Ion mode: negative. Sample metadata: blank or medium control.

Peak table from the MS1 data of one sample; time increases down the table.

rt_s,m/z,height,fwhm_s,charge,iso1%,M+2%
371,165.065,9.8e4,16,-,-,-
371,275.031,9.4e4,46,-,-,-
371,193.025,7.8e4,68,-,-,-
371,189.004,7.8e4,16,-,-,-
373,295.021,1.2e5,214,-,-,-
373,185.028,9.9e4,24,-,-,-
373,166.024,9.2e4,41,-,-,-
373,253.216,9.0e4,38,-,-,-
375,141.936,1.1e5,123,-,-,-
375,146.017,8.6e4,64,-,-,-
375,99.007,6.1e4,20,-,-,-
377,232.983,1.6e5,18,-,-,-
377,260.042,1.1e5,74,-,-,-
377,139.050,8.9e4,14,-,-,-
377,186.997,7.3e4,18,-,-,-
377,208.044,6.2e4,18,-,-,-
381,136.008,1.6e5,16,-,-,-
381,173.080,1.3e5,150,-,-,-
381,220.036,1.2e5,55,-,-,-
381,265.147,1.1e5,55,-,-,-
381,331.031,8.6e4,66,-,-,-
381,135.946,8.6e4,10,-,-,-
381,183.101,7.5e4,28,-,-,-
383,134.034,1.4e5,94,-,-,-
383,255.026,1.1e5,94,-,-,-
383,172.014,1.0e5,194,-,-,-
383,127.038,1.0e5,28,-,-,-
383,393.059,9.8e4,22,-,-,-
383,208.038,8.4e4,34,-,-,-
385,169.909,8.6e4,50,-,-,-
387,139.974,8.6e4,22,-,-,-
387,221.020,7.6e4,12,-,-,-
387,140.034,6.3e4,22,-,-,-
389,227.031,1.6e5,291,-,-,-
389,208.017,1.4e5,26,-,-,-
389,212.009,7.8e4,12,-,-,-
389,131.011,6.1e4,14,-,-,-
391,271.227,8.2e4,18,-,-,-
391,172.141,6.1e4,44,-,-,-
393,378.073,1.0e5,26,-,-,-
393,235.169,6.7e4,18,-,-,-
393,312.026,6.1e4,28,-,-,-
395,196.035,9.3e4,91,-,-,-
395,395.046,8.8e4,16,-,-,-
395,303.037,7.2e4,20,-,-,-
395,296.031,6.4e4,18,-,-,-
397,210.050,8.7e4,14,-,-,-
397,136.039,8.5e4,16,-,-,-
397,184.060,8.3e4,70,-,-,-
399,181.027,1.6e5,84,-,-,-
399,164.001,1.2e5,28,-,-,-
399,269.247,1.1e5,122,-,-,-
399,76.969,9.8e4,18,-,-,-
399,239.058,8.1e4,22,-,-,-
399,293.053,6.4e4,16,-,-,-
401,368.035,1.4e5,34,-,-,-
401,235.010,1.0e5,213,-,-,-
403,218.023,8.5e4,76,-,-,-
403,289.011,8.5e4,50,-,-,-
403,137.509,8.4e4,16,-,-,-
403,264.035,8.3e4,36,-,-,-
403,173.117,8.3e4,24,-,-,-
403,154.946,6.9e4,12,-,-,-
403,306.036,6.4e4,12,-,-,-
403,223.048,6.3e4,12,-,-,-
405,138.942,9.4e4,52,-,-,-
405,160.060,8.4e4,40,-,-,-
405,232.046,7.0e4,14,-,-,-
405,213.148,5.1e4,8,-,-,-
407,242.175,1.0e5,102,-,-,-
407,254.248,8.2e4,16,-,-,-
407,177.012,7.0e4,54,-,-,-
407,166.024,6.9e4,12,-,-,-
407,112.050,6.8e4,18,-,-,-
411,116.927,1.5e5,20,-,-,-
411,153.019,9.5e4,36,-,-,-
411,393.059,8.4e4,18,-,-,-
411,216.015,6.9e4,10,-,-,-
413,297.242,1.1e5,162,-,-,-
413,181.998,1.0e5,108,-,-,-
413,275.031,9.1e4,50,-,-,-
413,208.012,8.4e4,12,-,-,-
413,153.029,7.0e4,10,-,-,-
413,398.019,6.9e4,12,-,-,-
415,396.024,1.6e5,136,-,-,-
415,124.003,8.8e4,26,-,-,-
415,297.027,8.0e4,38,-,-,-
415,116.024,7.6e4,14,-,-,-
415,276.015,6.7e4,20,-,-,-
415,88.004,6.1e4,28,-,-,-
417,129.018,1.2e5,18,-,-,-
417,220.036,9.7e4,28,-,-,-
417,273.015,7.8e4,14,-,-,-
419,204.015,1.4e5,42,-,-,-
419,368.054,1.2e5,110,-,-,-
419,126.008,1.1e5,127,-,-,-
419,352.040,9.0e4,48,-,-,-
419,286.021,6.7e4,38,-,-,-
419,141.054,5.3e4,22,-,-,-
421,242.031,9.5e4,212,-,-,-
